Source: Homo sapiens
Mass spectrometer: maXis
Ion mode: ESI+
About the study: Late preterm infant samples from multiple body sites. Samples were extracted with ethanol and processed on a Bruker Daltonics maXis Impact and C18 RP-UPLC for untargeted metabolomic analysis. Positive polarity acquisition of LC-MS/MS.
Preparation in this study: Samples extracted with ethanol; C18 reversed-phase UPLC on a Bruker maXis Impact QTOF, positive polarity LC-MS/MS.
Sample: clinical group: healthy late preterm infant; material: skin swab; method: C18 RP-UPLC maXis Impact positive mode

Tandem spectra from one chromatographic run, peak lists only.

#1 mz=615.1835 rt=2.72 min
```
301.074 / 12
337.102 / 100
338.105 / 20
```

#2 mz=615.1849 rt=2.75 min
```
301.071 / 13
337.103 / 100
338.105 / 24
```

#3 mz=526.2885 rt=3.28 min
```
123.048 / 9
151.040 / 6
181.048 / 51
247.087 / 7
265.102 / 7
265.146 / 17
267.157 / 38
337.106 / 7
526.285 / 100
```

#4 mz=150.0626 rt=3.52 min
```
77.039 / 19
95.048 / 28
105.034 / 100
106.039 / 9
```

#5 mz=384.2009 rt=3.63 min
```
89.058 / 7
133.082 / 8
144.076 / 9
177.113 / 12
240.119 / 10
245.067 / 11
381.197 / 13
381.691 / 8
382.195 / 14
384.201 / 100
```

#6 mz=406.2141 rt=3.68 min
```
89.059 / 21
105.033 / 14
133.084 / 15
149.058 / 18
177.112 / 7
205.084 / 6
215.021 / 6
218.093 / 7
233.076 / 14
251.079 / 12
277.095 / 6
282.076 / 6
285.065 / 12
381.690 / 6
403.208 / 28
403.708 / 43
404.206 / 10
406.214 / 100
```

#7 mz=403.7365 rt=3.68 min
```
105.032 / 100
133.086 / 63
149.058 / 34
163.075 / 40
177.114 / 35
197.008 / 20
207.052 / 32
230.073 / 23
233.075 / 85
251.078 / 35
267.048 / 25
277.090 / 26
284.138 / 21
285.063 / 78
296.096 / 38
371.078 / 41
381.190 / 22
389.086 / 47
```

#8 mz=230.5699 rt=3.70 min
```
77.037 / 5
95.049 / 9
105.033 / 100
106.037 / 10
145.015 / 4
149.059 / 60
150.062 / 10
160.991 / 17
163.026 / 8
179.000 / 42
180.005 / 5
181.038 / 4
197.011 / 75
198.013 / 7
215.021 / 99
216.026 / 8
```

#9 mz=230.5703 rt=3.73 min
```
77.039 / 6
95.049 / 13
105.033 / 100
106.037 / 8
149.059 / 61
150.062 / 8
160.990 / 17
163.028 / 6
179.001 / 35
181.037 / 5
197.012 / 63
198.015 / 6
215.021 / 86
216.024 / 8
```

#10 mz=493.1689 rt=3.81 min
```
151.038 / 26
179.001 / 8
181.047 / 11
185.078 / 9
197.009 / 9
215.021 / 18
263.082 / 9
267.051 / 35
281.135 / 8
281.173 / 7
283.084 / 21
283.151 / 10
285.062 / 37
301.094 / 100
302.100 / 27
303.030 / 24
319.103 / 27
320.107 / 7
```

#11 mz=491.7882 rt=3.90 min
```
89.059 / 66
133.086 / 100
144.075 / 49
149.058 / 20
155.102 / 15
177.109 / 45
178.999 / 17
215.027 / 17
233.078 / 24
262.126 / 15
267.051 / 25
277.096 / 22
283.157 / 24
285.060 / 28
303.030 / 15
303.141 / 17
469.249 / 15
489.258 / 18
```

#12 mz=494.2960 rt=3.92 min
```
89.060 / 55
102.067 / 32
124.084 / 19
133.085 / 100
155.100 / 17
177.109 / 24
179.000 / 16
181.045 / 15
215.019 / 12
221.135 / 13
233.075 / 23
267.050 / 31
283.149 / 13
285.063 / 40
337.103 / 15
491.241 / 14
491.755 / 25
492.271 / 10
```

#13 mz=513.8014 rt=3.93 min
```
89.060 / 59
109.101 / 12
133.086 / 100
135.114 / 19
137.095 / 13
144.075 / 43
155.099 / 12
166.087 / 28
175.147 / 13
177.110 / 53
181.046 / 15
193.159 / 18
196.084 / 12
211.168 / 17
221.137 / 15
240.109 / 13
277.106 / 14
305.134 / 36
```

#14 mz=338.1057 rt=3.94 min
```
105.035 / 22
160.990 / 23
163.073 / 23
179.003 / 24
197.013 / 40
215.019 / 74
267.054 / 33
285.063 / 25
336.176 / 30
338.103 / 100
```

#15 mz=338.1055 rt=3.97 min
```
105.034 / 33
197.013 / 37
215.021 / 62
275.058 / 24
285.065 / 32
336.182 / 26
338.105 / 100
```

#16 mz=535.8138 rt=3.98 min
```
89.060 / 31
124.081 / 12
133.085 / 100
144.075 / 30
155.094 / 12
166.092 / 18
177.111 / 63
178.115 / 16
188.101 / 17
221.140 / 15
277.095 / 16
285.062 / 13
325.123 / 24
337.100 / 59
365.138 / 15
533.218 / 15
533.268 / 20
```

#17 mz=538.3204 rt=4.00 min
```
80.055 / 16
89.059 / 74
102.067 / 51
124.079 / 32
133.084 / 100
134.086 / 23
144.077 / 34
177.113 / 30
181.047 / 15
243.090 / 32
261.101 / 54
325.123 / 30
337.102 / 93
338.102 / 16
365.127 / 14
535.283 / 69
535.788 / 26
536.286 / 23
```

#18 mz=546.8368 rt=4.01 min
```
133.085 / 8
233.077 / 15
337.102 / 100
338.108 / 18
```

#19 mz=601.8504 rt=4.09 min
```
89.059 / 63
102.067 / 21
133.085 / 100
144.076 / 27
166.088 / 47
177.109 / 63
188.099 / 22
210.114 / 14
221.140 / 20
285.062 / 13
289.137 / 17
291.156 / 17
337.103 / 29
365.133 / 48
389.046 / 16
407.053 / 60
408.054 / 16
409.048 / 22
```

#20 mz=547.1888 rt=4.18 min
```
233.077 / 16
337.102 / 100
338.106 / 19
```

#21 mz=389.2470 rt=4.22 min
```
105.032 / 6
167.068 / 4
215.023 / 5
217.082 / 14
235.093 / 4
342.168 / 6
373.203 / 3
387.210 / 3
389.247 / 100
```

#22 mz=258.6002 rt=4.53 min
```
105.033 / 100
106.037 / 9
160.991 / 6
163.075 / 40
164.078 / 6
179.001 / 17
197.010 / 32
215.021 / 47
216.023 / 5
```

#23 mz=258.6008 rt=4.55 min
```
95.048 / 4
105.033 / 100
106.037 / 9
160.992 / 6
163.074 / 37
164.077 / 5
179.001 / 23
197.011 / 32
198.013 / 5
211.027 / 4
215.021 / 55
216.023 / 4
```

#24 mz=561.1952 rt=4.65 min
```
179.001 / 11
197.010 / 17
215.021 / 33
216.023 / 5
237.045 / 4
255.052 / 9
261.109 / 15
277.074 / 7
295.083 / 39
296.084 / 7
313.093 / 64
314.094 / 11
323.077 / 100
323.179 / 5
324.084 / 17
341.088 / 69
342.091 / 11
515.197 / 5
```

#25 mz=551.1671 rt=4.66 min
```
160.991 / 9
163.074 / 10
179.001 / 16
197.011 / 25
215.022 / 56
261.106 / 8
295.082 / 91
296.088 / 8
313.051 / 18
313.092 / 86
314.095 / 12
331.060 / 100
332.059 / 18
333.057 / 27
399.102 / 12
515.193 / 12
549.263 / 10
549.304 / 10
```

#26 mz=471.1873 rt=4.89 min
```
209.048 / 7
213.107 / 8
227.057 / 18
227.126 / 12
233.074 / 28
245.068 / 61
245.136 / 11
259.089 / 28
261.107 / 100
262.108 / 14
263.077 / 65
264.080 / 6
283.083 / 20
301.092 / 84
319.101 / 35
320.102 / 6
415.158 / 8
471.183 / 74
```

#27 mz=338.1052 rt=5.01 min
```
105.040 / 38
149.058 / 58
165.091 / 26
179.008 / 25
197.011 / 70
215.021 / 40
247.083 / 33
338.103 / 100
```

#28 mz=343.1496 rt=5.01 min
```
105.033 / 100
106.035 / 12
139.112 / 4
149.056 / 9
149.098 / 4
163.074 / 94
163.109 / 5
164.079 / 9
215.021 / 4
```

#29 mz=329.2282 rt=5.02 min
```
93.070 / 4
105.033 / 30
109.102 / 5
139.111 / 6
149.058 / 100
150.063 / 5
151.111 / 6
157.121 / 12
163.110 / 6
193.120 / 5
211.132 / 6
293.208 / 14
```

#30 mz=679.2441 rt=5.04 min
```
337.101 / 64
338.104 / 8
351.212 / 5
365.133 / 100
366.136 / 22
367.142 / 7
387.198 / 4
```

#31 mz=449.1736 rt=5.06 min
```
125.097 / 4
149.057 / 4
171.096 / 3
193.119 / 3
197.014 / 4
203.129 / 5
215.021 / 4
227.130 / 3
233.074 / 4
241.141 / 6
247.083 / 4
259.151 / 5
333.094 / 24
334.093 / 6
335.100 / 3
447.232 / 7
447.266 / 5
449.173 / 100
```

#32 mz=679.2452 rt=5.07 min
```
337.101 / 52
338.105 / 12
351.216 / 5
365.132 / 100
366.135 / 23
387.208 / 4
```

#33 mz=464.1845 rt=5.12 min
```
105.033 / 19
149.023 / 32
149.057 / 100
150.062 / 10
193.084 / 5
233.077 / 7
277.063 / 5
381.087 / 5
```

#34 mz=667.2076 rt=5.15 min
```
337.101 / 53
338.104 / 10
353.096 / 100
354.100 / 19
```

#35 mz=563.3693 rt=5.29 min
```
125.095 / 2
178.123 / 2
227.127 / 4
245.139 / 3
251.120 / 2
321.163 / 2
323.182 / 2
337.108 / 3
353.097 / 5
353.169 / 2
369.185 / 3
373.180 / 2
415.235 / 2
447.267 / 2
561.331 / 9
563.370 / 100
```

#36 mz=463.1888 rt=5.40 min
```
105.031 / 3
149.057 / 6
243.081 / 9
245.131 / 2
341.153 / 7
347.105 / 14
348.112 / 3
349.124 / 2
461.257 / 4
461.282 / 6
463.189 / 100
```

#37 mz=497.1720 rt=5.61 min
```
111.116 / 3
133.092 / 5
149.058 / 3
217.122 / 2
233.074 / 10
261.108 / 17
267.049 / 3
277.077 / 3
334.101 / 3
337.103 / 3
375.149 / 3
381.088 / 8
495.241 / 4
495.293 / 2
497.172 / 100
```

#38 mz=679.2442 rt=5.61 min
```
337.100 / 57
338.103 / 14
363.174 / 4
365.132 / 100
366.137 / 22
```

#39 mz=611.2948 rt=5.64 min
```
125.095 / 2
197.080 / 2
211.092 / 5
213.111 / 2
227.124 / 3
267.154 / 2
337.103 / 4
365.133 / 4
401.218 / 2
423.194 / 17
424.200 / 2
425.202 / 1
437.210 / 10
438.213 / 3
608.309 / 1
609.229 / 1
609.312 / 3
611.296 / 100
```

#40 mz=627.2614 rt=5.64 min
```
213.110 / 10
227.126 / 32
263.078 / 15
301.092 / 10
439.158 / 31
440.160 / 8
453.170 / 11
457.170 / 31
458.169 / 11
471.191 / 9
623.026 / 10
624.025 / 100
625.028 / 22
625.236 / 8
625.282 / 9
625.310 / 10
625.343 / 9
627.262 / 71
```

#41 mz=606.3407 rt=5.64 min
```
139.073 / 11
171.100 / 15
189.110 / 28
213.110 / 18
227.127 / 38
261.107 / 40
337.100 / 23
365.133 / 100
366.137 / 24
383.201 / 14
397.216 / 13
401.215 / 27
415.227 / 17
423.199 / 17
437.210 / 13
571.304 / 11
603.343 / 16
603.389 / 16
```

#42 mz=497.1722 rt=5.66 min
```
105.033 / 1
149.057 / 2
233.077 / 23
234.080 / 4
261.108 / 7
262.109 / 1
305.101 / 2
381.043 / 1
381.090 / 24
382.095 / 7
495.294 / 1
497.172 / 100
```

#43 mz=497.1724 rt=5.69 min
```
129.051 / 2
149.057 / 2
233.077 / 26
234.081 / 4
261.108 / 5
277.065 / 7
278.072 / 1
381.091 / 28
382.094 / 6
497.172 / 100
```

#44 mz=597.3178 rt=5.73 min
```
125.095 / 2
183.095 / 2
189.109 / 2
211.092 / 6
227.125 / 6
228.135 / 2
337.102 / 2
387.230 / 2
397.217 / 2
407.054 / 2
409.216 / 20
410.220 / 3
411.216 / 2
413.215 / 2
437.209 / 8
594.346 / 2
595.338 / 19
597.317 / 100
```

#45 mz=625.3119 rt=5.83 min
```
477.983 / 5
539.999 / 12
558.010 / 5
622.021 / 100
623.025 / 26
625.311 / 15
```

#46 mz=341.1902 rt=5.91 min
```
105.032 / 82
106.035 / 9
109.098 / 6
163.074 / 100
164.078 / 10
215.024 / 8
285.125 / 7
341.186 / 28
```

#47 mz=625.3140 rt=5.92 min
```
477.983 / 5
539.999 / 12
558.009 / 4
622.021 / 100
623.024 / 26
```

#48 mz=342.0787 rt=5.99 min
```
95.048 / 6
105.033 / 100
106.036 / 10
149.058 / 76
150.062 / 6
150.983 / 24
163.075 / 8
168.994 / 10
176.997 / 6
195.009 / 13
212.983 / 22
230.993 / 8
238.997 / 22
265.009 / 9
283.023 / 19
```

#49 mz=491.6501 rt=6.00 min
```
105.033 / 30
149.058 / 54
150.062 / 5
197.011 / 6
215.021 / 9
267.051 / 6
285.062 / 8
334.093 / 100
335.095 / 13
371.077 / 13
389.087 / 8
475.101 / 29
476.105 / 8
```

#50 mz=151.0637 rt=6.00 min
```
77.038 / 20
95.048 / 30
105.035 / 100
106.037 / 16
149.058 / 20
```

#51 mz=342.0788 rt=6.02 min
```
95.049 / 5
105.033 / 100
106.035 / 8
149.058 / 75
150.061 / 6
150.983 / 20
163.074 / 8
168.993 / 10
176.999 / 5
194.972 / 4
195.008 / 10
212.982 / 16
230.994 / 5
238.998 / 19
265.007 / 7
283.023 / 20
```

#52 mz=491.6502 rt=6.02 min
```
105.033 / 29
149.058 / 53
150.062 / 6
197.011 / 6
215.021 / 10
267.051 / 6
285.062 / 8
334.093 / 100
335.096 / 13
371.077 / 12
389.086 / 9
475.101 / 29
476.105 / 8
```

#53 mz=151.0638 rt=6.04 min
```
77.038 / 20
95.048 / 30
105.035 / 100
106.037 / 15
149.059 / 18
```

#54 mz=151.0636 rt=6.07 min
```
77.038 / 22
95.048 / 31
105.034 / 100
106.037 / 17
149.058 / 21
```

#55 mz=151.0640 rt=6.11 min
```
77.038 / 20
95.048 / 30
96.052 / 4
105.035 / 100
106.037 / 17
149.059 / 20
```

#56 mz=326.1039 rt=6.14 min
```
95.050 / 4
95.090 / 4
105.033 / 60
106.034 / 8
109.099 / 4
139.112 / 5
149.058 / 100
150.063 / 5
199.043 / 12
200.050 / 4
207.049 / 7
225.060 / 11
226.063 / 4
303.074 / 5
```

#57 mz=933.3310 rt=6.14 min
```
469.044 / 9
619.218 / 100
620.220 / 32
621.219 / 11
637.226 / 11
669.325 / 4
```

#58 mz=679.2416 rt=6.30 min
```
337.101 / 41
337.232 / 6
338.105 / 8
365.132 / 100
366.136 / 19
```

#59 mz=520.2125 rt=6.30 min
```
99.043 / 9
104.104 / 12
105.033 / 18
149.059 / 100
150.061 / 20
163.073 / 20
184.073 / 58
233.078 / 11
261.107 / 18
517.275 / 12
517.308 / 17
517.363 / 15
518.283 / 7
```

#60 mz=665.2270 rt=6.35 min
```
337.101 / 78
338.104 / 17
351.116 / 100
352.119 / 23
```

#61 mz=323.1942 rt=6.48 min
```
109.004 / 12
136.998 / 100
138.004 / 4
155.009 / 15
211.069 / 7
```

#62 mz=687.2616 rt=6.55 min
```
289.116 / 9
291.095 / 5
345.176 / 100
346.184 / 19
347.155 / 32
348.163 / 6
365.133 / 23
366.134 / 4
```

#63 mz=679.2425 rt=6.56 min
```
337.101 / 100
338.104 / 19
365.132 / 63
366.135 / 14
```

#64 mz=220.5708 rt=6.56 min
```
95.047 / 6
105.034 / 54
106.032 / 7
150.983 / 32
151.987 / 5
160.988 / 10
168.995 / 9
178.999 / 47
197.010 / 58
198.013 / 9
212.983 / 5
215.021 / 100
216.022 / 10
219.015 / 6
```

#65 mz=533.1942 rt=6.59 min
```
105.032 / 83
106.036 / 7
163.074 / 71
164.076 / 7
197.009 / 7
215.021 / 14
359.075 / 5
362.123 / 88
363.126 / 13
399.104 / 11
503.132 / 100
504.133 / 31
505.135 / 9
521.145 / 13
```

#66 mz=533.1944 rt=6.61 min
```
105.033 / 69
106.039 / 7
149.058 / 5
163.075 / 65
164.080 / 7
178.999 / 5
197.010 / 10
215.019 / 14
262.110 / 5
341.070 / 7
362.123 / 100
363.127 / 15
399.107 / 11
503.133 / 90
504.133 / 27
521.137 / 15
531.285 / 5
531.356 / 18
```

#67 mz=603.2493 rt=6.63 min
```
163.076 / 4
261.107 / 95
262.111 / 13
337.103 / 8
365.131 / 100
366.134 / 21
601.357 / 4
```

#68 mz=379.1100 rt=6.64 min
```
105.033 / 61
106.035 / 4
163.075 / 100
164.076 / 13
```

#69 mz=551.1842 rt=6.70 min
```
105.033 / 10
149.058 / 100
150.062 / 10
193.084 / 7
```

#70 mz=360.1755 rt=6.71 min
```
105.032 / 74
106.036 / 5
163.074 / 100
164.077 / 10
197.009 / 7
215.020 / 9
```

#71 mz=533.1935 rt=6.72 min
```
105.032 / 82
106.036 / 7
163.074 / 93
164.077 / 11
179.000 / 6
197.011 / 8
215.020 / 14
301.105 / 32
362.123 / 100
363.126 / 13
381.097 / 15
399.106 / 52
400.110 / 11
503.131 / 97
504.135 / 31
505.137 / 7
521.140 / 34
522.145 / 11
```

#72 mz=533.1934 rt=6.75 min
```
105.032 / 88
106.036 / 8
163.073 / 100
164.077 / 11
179.000 / 7
197.010 / 10
215.021 / 14
301.106 / 35
362.123 / 93
363.126 / 12
381.096 / 17
399.107 / 60
400.110 / 14
503.131 / 93
504.134 / 30
505.136 / 6
521.141 / 31
522.145 / 10
```

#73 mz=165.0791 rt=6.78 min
```
77.038 / 17
95.048 / 28
105.034 / 100
106.037 / 14
```

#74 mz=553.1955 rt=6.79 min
```
105.032 / 8
106.048 / 3
149.058 / 76
150.062 / 6
163.074 / 5
193.084 / 3
333.090 / 22
334.096 / 4
431.160 / 12
553.198 / 100
```
